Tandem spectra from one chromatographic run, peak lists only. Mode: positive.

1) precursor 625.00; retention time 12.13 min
mz,intensity
100.076,135
201.047,393
242.249,237
279.094,377
324.327,165
457.292,172
469.350,163
523.473,149
563.503,123
576.422,250
577.518,182
583.392,999
583.894,598
584.395,235

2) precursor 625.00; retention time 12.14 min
mz,intensity
100.076,132
201.047,393
242.249,222
279.094,392
324.327,168
457.293,177
523.472,138
534.377,278
563.503,134
576.423,267
577.519,181
583.391,999
583.894,593
584.395,238

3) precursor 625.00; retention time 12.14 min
mz,intensity
100.076,153
201.047,427
242.248,167
279.094,451
457.292,198
522.598,302
523.472,154
534.377,690
535.381,211
576.423,288
577.519,210
583.391,999
583.893,624
584.394,224

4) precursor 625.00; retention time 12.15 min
mz,intensity
81.070,178
95.086,215
100.076,246
201.047,339
279.095,410
457.294,161
522.599,546
523.602,211
534.379,999
535.381,288
576.427,227
583.393,861
583.895,558
584.396,196

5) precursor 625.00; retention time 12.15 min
mz,intensity
201.047,227
279.094,249
319.300,93
457.293,111
522.597,601
523.600,222
534.376,999
535.379,302
562.407,98
576.421,151
577.519,116
583.391,553
583.892,329
584.394,126

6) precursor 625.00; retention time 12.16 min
mz,intensity
201.047,199
279.093,208
457.292,87
485.359,92
522.597,644
523.601,249
534.377,999
535.380,294
562.407,175
576.422,89
577.518,92
583.391,429
583.893,277
584.393,99

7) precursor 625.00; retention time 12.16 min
mz,intensity
201.047,212
279.094,225
485.358,94
522.597,745
523.601,284
534.377,999
535.379,292
562.408,342
563.409,119
577.519,108
583.391,444
583.893,277
584.393,112
606.396,93

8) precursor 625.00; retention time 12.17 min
mz,intensity
201.047,302
279.094,332
457.292,133
522.597,999
523.601,370
534.376,971
535.380,315
562.407,752
563.410,255
577.518,147
583.391,606
583.893,368
584.392,170
606.395,243

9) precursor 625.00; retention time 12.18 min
mz,intensity
201.047,336
279.094,345
522.597,898
523.600,344
534.376,628
535.380,182
548.392,234
562.408,999
563.410,345
583.391,568
583.893,363
584.391,220
606.394,422
606.896,262

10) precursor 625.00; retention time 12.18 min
mz,intensity
201.047,336
279.094,340
522.597,721
523.600,271
534.377,331
548.392,536
549.394,177
562.407,999
563.410,338
583.391,555
583.894,346
584.388,286
606.394,616
606.896,370

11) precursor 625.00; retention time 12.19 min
mz,intensity
201.047,296
279.094,327
522.598,554
534.377,203
548.393,999
549.395,323
562.407,799
563.411,272
583.392,511
583.893,287
584.386,394
584.885,207
606.394,761
606.897,448

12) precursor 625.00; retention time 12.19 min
mz,intensity
201.047,202
279.094,219
522.598,266
534.376,115
548.392,999
549.395,322
562.405,335
583.391,297
583.893,186
584.384,346
584.884,183
606.394,524
606.896,315
607.398,131

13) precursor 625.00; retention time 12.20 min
mz,intensity
201.047,153
279.093,160
522.597,174
534.377,113
548.392,999
549.394,324
562.397,201
583.391,215
583.893,138
584.383,351
584.884,210
606.394,380
606.896,229
607.397,95

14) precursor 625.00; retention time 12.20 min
mz,intensity
201.047,138
279.094,147
508.400,87
522.598,129
534.377,112
548.392,999
549.395,323
562.376,187
583.391,185
583.893,104
584.383,401
584.884,220
606.395,293
606.897,174

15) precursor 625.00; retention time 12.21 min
mz,intensity
201.047,169
279.094,171
439.318,113
522.598,114
548.392,999
549.395,310
562.370,280
562.871,164
583.391,196
583.893,123
584.382,435
584.884,261
606.394,216
606.896,129

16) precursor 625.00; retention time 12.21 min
mz,intensity
201.047,242
279.094,276
439.319,240
522.597,145
540.355,158
548.392,999
549.395,308
562.370,499
562.870,288
583.392,258
583.893,154
584.383,548
584.883,313
606.394,178

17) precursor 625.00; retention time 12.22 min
mz,intensity
201.047,417
242.248,567
279.094,419
324.326,347
439.318,469
540.355,457
540.858,262
548.392,999
549.396,322
562.369,952
562.870,525
583.391,414
584.383,711
584.884,367

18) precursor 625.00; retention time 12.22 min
mz,intensity
100.076,265
201.047,359
242.248,999
279.094,380
324.327,696
439.320,389
540.356,591
540.858,349
548.394,408
562.371,864
562.872,457
576.425,255
583.392,332
584.385,391

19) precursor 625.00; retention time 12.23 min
mz,intensity
201.047,231
242.248,999
243.251,164
279.094,239
324.326,672
325.330,160
439.318,193
518.342,151
540.355,418
540.857,240
562.369,394
562.870,221
576.422,219
583.391,187

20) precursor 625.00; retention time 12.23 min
mz,intensity
201.047,170
242.248,999
243.252,160
279.094,190
324.327,659
325.330,141
439.318,97
518.342,174
540.355,329
540.857,178
562.369,192
562.869,96
576.423,204
583.392,128

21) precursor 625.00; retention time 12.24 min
mz,intensity
201.047,180
242.248,999
243.252,159
279.094,193
324.326,659
325.329,135
518.342,236
518.844,127
540.355,272
540.856,163
562.369,108
576.423,208
577.519,90
583.391,121

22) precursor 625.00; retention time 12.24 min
mz,intensity
201.047,230
242.249,999
243.252,156
279.094,247
324.326,652
325.329,141
496.329,123
518.342,307
518.844,173
540.355,241
540.857,128
576.424,223
577.519,108
583.391,120

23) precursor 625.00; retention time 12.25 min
mz,intensity
201.047,394
242.249,999
243.251,154
279.094,414
324.327,684
496.330,295
496.831,156
518.342,488
518.845,267
540.356,227
549.488,161
576.424,248
577.519,168
583.391,160

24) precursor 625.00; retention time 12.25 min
mz,intensity
100.077,262
201.047,679
242.249,999
279.094,706
324.326,659
496.329,657
496.831,355
518.344,733
518.844,369
549.488,290
562.407,234
576.423,269
577.520,366
583.393,304

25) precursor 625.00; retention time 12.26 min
mz,intensity
100.076,330
201.047,999
242.250,583
279.094,981
324.326,363
474.318,373
496.330,970
496.832,498
518.343,667
518.844,336
549.488,417
562.407,987
563.412,359
577.520,500

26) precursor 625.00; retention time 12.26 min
mz,intensity
100.076,128
124.087,107
201.047,363
279.094,386
474.317,207
496.329,292
496.830,146
518.344,154
549.488,180
562.408,999
563.411,372
563.505,125
577.519,203
583.392,129

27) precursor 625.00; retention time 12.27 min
mz,intensity
100.076,56
201.047,154
210.149,83
279.094,168
474.317,104
474.818,51
496.330,94
496.832,51
522.416,78
549.488,92
562.408,999
563.411,326
564.414,62
577.519,82

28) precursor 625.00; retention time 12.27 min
mz,intensity
201.047,96
210.149,89
279.094,106
474.317,52
522.416,87
549.488,50
562.408,999
563.411,326
564.414,63
577.520,47

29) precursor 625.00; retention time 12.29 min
mz,intensity
201.047,84
210.149,92
279.094,90
522.416,87
549.487,56
562.408,999
563.411,332
564.415,64
577.519,43

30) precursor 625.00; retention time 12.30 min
mz,intensity
100.076,50
201.047,165
210.149,98
279.094,159
522.415,92
549.489,95
562.408,999
563.412,326
564.415,60
576.423,60
577.519,65
590.441,50

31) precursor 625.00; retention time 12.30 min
mz,intensity
100.076,116
124.088,91
201.047,310
210.149,120
279.094,309
443.335,87
522.416,92
549.487,202
562.408,999
563.411,335
576.423,213
577.425,84
577.519,151
590.439,107

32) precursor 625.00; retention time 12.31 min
mz,intensity
100.077,271
124.087,211
201.047,787
279.094,839
443.335,217
549.488,533
562.408,999
563.410,339
563.505,234
576.424,804
577.427,296
577.520,389
590.436,218
612.413,234

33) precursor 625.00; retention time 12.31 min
mz,intensity
100.076,257
124.087,246
175.016,305
201.048,789
256.265,201
279.094,767
338.343,212
549.489,530
562.408,386
563.504,249
576.424,999
577.427,351
577.519,331
612.412,319

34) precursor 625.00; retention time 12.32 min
mz,intensity
100.076,262
124.087,234
175.016,385
201.047,855
279.094,910
443.333,211
549.488,581
550.490,201
563.503,235
576.423,999
577.427,322
577.519,384
612.412,361
612.914,207

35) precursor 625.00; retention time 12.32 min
mz,intensity
100.076,345
124.087,303
175.016,485
201.046,999
279.094,986
432.345,281
443.335,320
549.487,745
563.503,289
576.423,995
577.427,341
577.518,480
612.410,555
612.912,324

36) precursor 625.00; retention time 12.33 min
mz,intensity
100.076,358
124.087,278
175.015,387
201.047,999
210.150,273
279.094,987
432.345,267
443.334,268
549.487,713
563.504,285
576.423,596
577.519,452
612.411,606
612.914,411

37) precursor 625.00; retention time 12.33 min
mz,intensity
100.076,315
124.088,256
201.047,988
279.094,999
290.190,278
443.336,232
518.419,231
549.488,714
550.491,273
563.503,268
576.423,314
577.519,414
612.412,704
612.914,432

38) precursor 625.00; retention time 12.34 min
mz,intensity
100.076,373
124.087,276
201.047,994
279.094,999
290.192,314
443.334,254
518.418,290
549.488,754
550.492,276
563.503,257
577.519,437
612.412,877
612.915,553
617.460,242

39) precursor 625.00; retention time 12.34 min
mz,intensity
100.076,310
124.087,270
201.047,909
279.094,970
290.191,269
443.334,252
518.418,379
549.488,764
550.491,287
563.503,248
577.519,465
612.412,999
612.914,616
617.461,480

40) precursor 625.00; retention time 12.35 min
mz,intensity
100.076,296
124.087,288
201.047,864
279.094,943
443.335,236
518.418,331
549.488,729
550.491,232
577.519,398
612.412,999
612.914,581
613.414,258
617.460,721
618.464,273

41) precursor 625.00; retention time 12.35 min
mz,intensity
100.076,259
201.047,837
279.094,795
518.418,219
549.488,613
550.491,223
563.503,218
573.433,350
577.519,359
612.412,999
612.914,619
613.415,254
617.459,950
618.464,315

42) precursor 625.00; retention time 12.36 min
mz,intensity
100.076,242
124.088,199
201.047,679
279.094,680
443.334,205
549.487,524
550.491,211
573.433,515
577.519,306
612.412,950
612.914,604
613.417,278
617.459,999
618.463,361

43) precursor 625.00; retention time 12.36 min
mz,intensity
100.076,212
201.047,663
279.094,666
485.381,195
529.407,344
549.487,528
573.433,738
574.437,244
577.519,278
612.412,999
612.914,612
613.415,243
617.459,939
618.463,335

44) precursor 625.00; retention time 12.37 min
mz,intensity
201.047,621
279.093,652
485.381,312
529.408,582
530.412,198
549.488,518
573.434,907
574.437,277
577.518,265
612.413,999
612.914,639
613.416,250
617.460,810
618.463,276

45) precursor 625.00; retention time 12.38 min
mz,intensity
201.047,597
279.094,603
441.354,303
485.381,490
529.408,792
530.411,232
549.488,455
573.434,879
574.437,297
577.519,256
612.413,999
612.914,615
613.416,279
617.459,515

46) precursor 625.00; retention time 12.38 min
mz,intensity
201.047,533
279.094,563
397.329,267
441.355,477
485.381,782
529.408,989
530.412,311
549.488,450
573.434,805
576.423,280
612.413,999
612.914,632
613.415,265
617.459,287

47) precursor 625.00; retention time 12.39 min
mz,intensity
201.047,479
279.094,492
397.329,371
441.354,641
485.381,999
529.408,937
530.412,307
549.488,402
550.629,336
573.434,535
576.424,608
612.412,960
612.914,625
613.415,263

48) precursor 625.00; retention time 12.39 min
mz,intensity
201.047,420
279.094,441
397.329,435
441.355,784
485.381,970
486.384,259
529.408,789
549.487,362
550.628,667
573.435,295
576.423,999
577.427,356
612.412,892
612.914,570

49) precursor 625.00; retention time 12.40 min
mz,intensity
201.047,235
279.094,240
397.329,258
441.355,489
485.382,553
486.384,143
529.408,321
549.487,206
550.629,784
551.632,312
576.424,999
577.427,340
612.413,515
612.914,308

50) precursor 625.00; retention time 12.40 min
mz,intensity
201.047,153
279.094,137
397.329,153
441.355,299
485.381,282
529.408,124
548.394,92
549.488,132
550.629,836
551.632,324
576.424,999
577.427,337
612.413,308
612.914,196

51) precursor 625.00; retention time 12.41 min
mz,intensity
201.047,105
279.094,110
397.329,89
418.330,96
441.354,172
485.381,136
549.489,93
550.629,881
551.632,341
576.424,999
577.427,344
578.431,70
612.413,204
612.914,129

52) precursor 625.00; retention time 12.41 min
mz,intensity
201.047,118
279.094,111
418.329,211
441.353,116
485.381,72
549.488,87
550.628,999
551.632,393
552.635,73
576.423,983
577.426,340
578.430,72
612.412,172
612.914,105

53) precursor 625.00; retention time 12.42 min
mz,intensity
201.047,100
279.094,105
418.330,339
419.332,92
441.353,70
549.487,82
550.629,999
551.632,393
552.635,77
562.408,92
576.424,756
577.427,246
612.412,146
612.913,88

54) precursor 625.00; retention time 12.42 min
mz,intensity
182.118,74
201.047,105
279.094,103
418.329,432
419.332,117
549.488,89
550.629,999
551.632,411
552.635,73
562.408,142
576.424,474
577.427,160
612.412,143
612.914,84

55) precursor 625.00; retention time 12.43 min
mz,intensity
182.117,78
201.047,136
279.094,129
418.329,435
419.332,116
549.487,98
550.628,999
551.632,391
562.407,187
563.409,75
576.423,229
577.426,77
612.412,164
612.913,97

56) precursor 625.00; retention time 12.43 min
mz,intensity
201.047,154
256.264,77
279.094,158
418.329,321
419.331,83
549.488,118
550.629,999
551.632,404
552.635,77
562.408,220
563.409,81
576.423,104
612.413,207
612.915,126

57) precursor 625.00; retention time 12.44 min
mz,intensity
201.047,179
256.264,177
279.094,172
418.329,170
548.394,88
549.487,148
550.628,999
551.632,378
552.636,75
562.408,210
563.407,85
612.412,265
612.914,164
613.414,72

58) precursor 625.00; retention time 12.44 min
mz,intensity
100.076,83
201.047,209
256.264,307
279.094,221
548.394,89
549.487,172
550.629,999
551.631,389
562.408,201
563.407,83
577.519,84
612.412,343
612.914,216
613.415,87

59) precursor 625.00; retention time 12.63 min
mz,intensity
201.047,304
207.033,113
256.264,999
257.268,169
267.000,154
279.094,338
281.052,124
338.342,764
339.345,186
355.070,384
356.072,125
371.102,247
549.487,156
590.439,140

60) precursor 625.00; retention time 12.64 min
mz,intensity
201.047,684
207.033,304
223.064,280
256.264,843
267.000,432
279.094,730
281.052,316
338.342,661
341.019,277
355.070,999
356.071,330
371.102,646
549.488,327
590.439,234

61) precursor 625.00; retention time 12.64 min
mz,intensity
201.047,595
207.032,306
223.064,261
256.264,234
267.000,425
279.094,588
281.051,290
341.018,245
355.070,999
356.071,315
357.068,198
371.101,605
372.102,205
549.487,254

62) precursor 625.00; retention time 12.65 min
mz,intensity
73.047,326
100.076,401
201.047,560
207.033,296
223.065,272
267.000,383
279.094,689
281.053,298
341.020,268
355.071,999
356.072,327
371.102,636
372.104,214
549.490,253

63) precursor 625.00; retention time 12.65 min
mz,intensity
201.047,688
207.033,295
210.149,265
223.065,270
267.000,412
279.094,665
281.052,275
341.019,287
355.070,999
356.072,341
371.102,585
446.361,592
549.489,315
604.454,283

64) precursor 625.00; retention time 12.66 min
mz,intensity
100.076,206
201.047,501
210.149,360
267.000,236
279.094,533
281.052,162
338.342,166
355.070,550
356.071,167
371.102,326
446.361,999
447.364,272
549.487,223
604.454,277

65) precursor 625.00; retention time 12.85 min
mz,intensity
100.077,380
133.086,231
201.047,891
270.279,431
279.094,999
312.327,229
352.358,393
455.371,426
495.363,266
576.423,668
577.426,261
620.410,969
620.912,592
621.414,295

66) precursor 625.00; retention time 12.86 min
mz,intensity
100.076,218
133.087,151
201.047,548
270.280,327
279.094,616
352.358,312
446.361,162
455.371,255
576.424,331
598.398,167
604.453,160
620.411,999
620.912,619
621.416,289

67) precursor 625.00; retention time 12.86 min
mz,intensity
100.076,161
201.047,426
270.280,288
279.094,379
352.358,257
443.335,107
446.361,174
455.370,161
576.422,182
598.397,236
598.899,139
620.411,999
620.913,650
621.414,258

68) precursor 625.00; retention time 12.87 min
mz,intensity
100.077,125
201.047,339
270.280,241
279.094,346
352.358,231
443.335,80
446.361,175
455.371,101
598.397,335
598.900,214
599.402,89
620.411,999
620.912,647
621.415,257

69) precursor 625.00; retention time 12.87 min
mz,intensity
100.076,124
124.087,82
201.047,313
270.280,250
279.094,332
352.358,239
446.361,172
576.388,97
598.398,519
598.899,320
599.401,133
620.411,999
620.913,677
621.415,263

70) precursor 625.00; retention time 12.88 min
mz,intensity
100.076,142
201.047,342
270.281,249
279.094,362
352.358,230
446.361,146
576.387,185
598.398,750
598.899,463
599.402,186
618.469,114
620.411,999
620.912,664
621.414,266

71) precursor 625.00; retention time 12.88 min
mz,intensity
100.076,142
201.047,347
270.279,207
279.094,378
352.358,206
576.385,325
576.886,189
598.397,999
598.899,632
599.402,231
618.470,165
620.410,841
620.912,512
621.414,212

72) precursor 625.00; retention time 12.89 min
mz,intensity
100.076,137
201.047,341
279.094,388
352.358,138
460.377,163
576.385,485
576.886,286
598.397,999
598.899,654
599.402,239
618.470,232
620.410,527
620.912,320
621.415,139

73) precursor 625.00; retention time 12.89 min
mz,intensity
100.076,138
201.047,386
279.094,403
460.377,161
554.372,172
576.385,775
576.887,477
577.388,172
598.398,999
598.900,653
599.402,254
618.471,333
620.411,325
620.913,195

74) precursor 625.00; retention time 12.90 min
mz,intensity
100.076,182
201.047,430
279.094,472
554.371,310
576.385,999
576.886,613
577.388,224
590.440,199
598.398,813
598.899,474
599.403,210
618.471,370
619.472,170
620.412,190

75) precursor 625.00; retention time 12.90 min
mz,intensity
100.076,173
201.047,438
279.094,469
554.372,486
554.873,279
575.510,158
576.385,999
576.886,606
577.388,243
590.440,330
598.398,487
598.899,303
599.403,140
618.471,356

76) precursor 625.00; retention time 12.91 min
mz,intensity
100.076,225
201.047,503
279.094,518
554.371,743
554.873,445
575.509,207
576.384,999
576.886,627
577.388,241
590.440,677
591.443,221
598.396,329
598.899,190
618.470,306

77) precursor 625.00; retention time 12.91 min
mz,intensity
100.076,254
201.047,555
279.094,601
532.359,319
554.371,979
554.873,579
555.375,215
575.508,223
576.385,842
576.886,505
577.388,215
590.439,999
591.443,382
618.470,220

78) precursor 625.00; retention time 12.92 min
mz,intensity
100.076,213
201.047,454
279.094,476
532.358,361
532.859,203
554.371,833
554.872,449
555.374,171
575.510,180
576.384,406
576.887,249
590.440,999
591.442,372
618.471,145

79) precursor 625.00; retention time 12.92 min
mz,intensity
100.076,216
201.047,507
279.094,536
296.238,161
429.301,190
532.358,506
532.860,284
554.372,758
554.872,417
555.375,176
575.509,183
576.386,234
590.440,999
591.442,351

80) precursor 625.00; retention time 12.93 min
mz,intensity
100.076,306
201.047,718
279.094,744
296.238,206
429.299,272
443.334,187
510.346,208
532.359,831
532.859,435
554.371,675
554.873,380
575.508,216
590.440,999
591.442,342

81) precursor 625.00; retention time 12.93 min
mz,intensity
100.076,400
201.047,975
262.253,291
279.094,999
296.238,246
429.297,298
510.346,397
532.359,987
532.860,532
554.371,491
554.871,295
575.509,295
590.439,781
591.444,291

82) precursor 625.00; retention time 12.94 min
mz,intensity
100.076,387
201.047,918
262.254,391
270.281,235
279.094,999
296.238,240
429.302,276
510.345,494
510.846,286
516.478,296
532.359,729
532.859,400
575.509,232
590.439,345

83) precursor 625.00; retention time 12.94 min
mz,intensity
100.076,375
124.087,209
201.047,889
262.254,480
270.280,567
279.094,999
296.238,211
352.358,468
443.335,236
510.345,569
510.847,311
516.479,375
532.359,445
532.860,263

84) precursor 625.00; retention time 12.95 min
mz,intensity
100.076,320
124.087,176
201.047,767
262.253,363
270.280,999
271.283,190
279.094,797
352.358,812
353.361,209
443.335,168
510.345,413
510.847,227
516.477,264
532.359,250

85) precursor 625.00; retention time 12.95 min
mz,intensity
100.076,184
124.088,100
201.047,430
262.254,148
270.280,999
271.283,174
279.094,454
352.358,823
353.362,194
443.335,104
488.332,117
510.345,201
510.848,108
516.477,133

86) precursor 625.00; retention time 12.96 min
mz,intensity
100.076,142
124.087,81
201.047,379
270.280,999
271.283,175
279.094,404
280.097,75
352.358,822
353.361,198
427.284,70
443.334,79
488.333,105
510.347,113
575.506,83

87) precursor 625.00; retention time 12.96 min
mz,intensity
100.076,134
124.087,74
201.047,310
270.280,999
271.283,187
279.094,351
280.098,65
352.358,862
353.362,220
427.285,67
443.335,75
488.333,102
510.344,62
575.508,79

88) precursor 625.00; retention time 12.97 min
mz,intensity
100.076,162
124.087,77
201.047,439
270.280,999
271.283,177
279.094,453
280.097,78
352.358,860
353.361,204
427.284,93
443.334,91
457.351,70
488.333,109
575.509,91

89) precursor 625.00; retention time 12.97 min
mz,intensity
100.076,229
124.088,128
201.047,589
270.280,999
271.283,172
279.095,604
280.098,107
352.358,871
353.361,191
413.324,93
427.286,142
443.335,135
488.334,120
575.507,98

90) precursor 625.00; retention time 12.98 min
mz,intensity
100.076,415
124.088,221
201.047,969
210.149,194
270.280,907
279.094,999
280.097,188
352.358,741
353.362,166
427.282,268
443.334,224
457.350,158
460.377,320
575.508,164

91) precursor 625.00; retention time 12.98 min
mz,intensity
100.077,436
124.087,210
201.047,999
210.150,375
262.254,188
270.280,342
279.094,901
280.099,186
352.358,329
427.286,239
443.335,246
460.376,724
461.381,206
578.440,184

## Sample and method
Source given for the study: cover crops
Sample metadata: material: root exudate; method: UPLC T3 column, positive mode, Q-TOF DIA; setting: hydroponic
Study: CoverCrop RootExudates LCMS/MS DIA
Tags: cover crops, root exudates
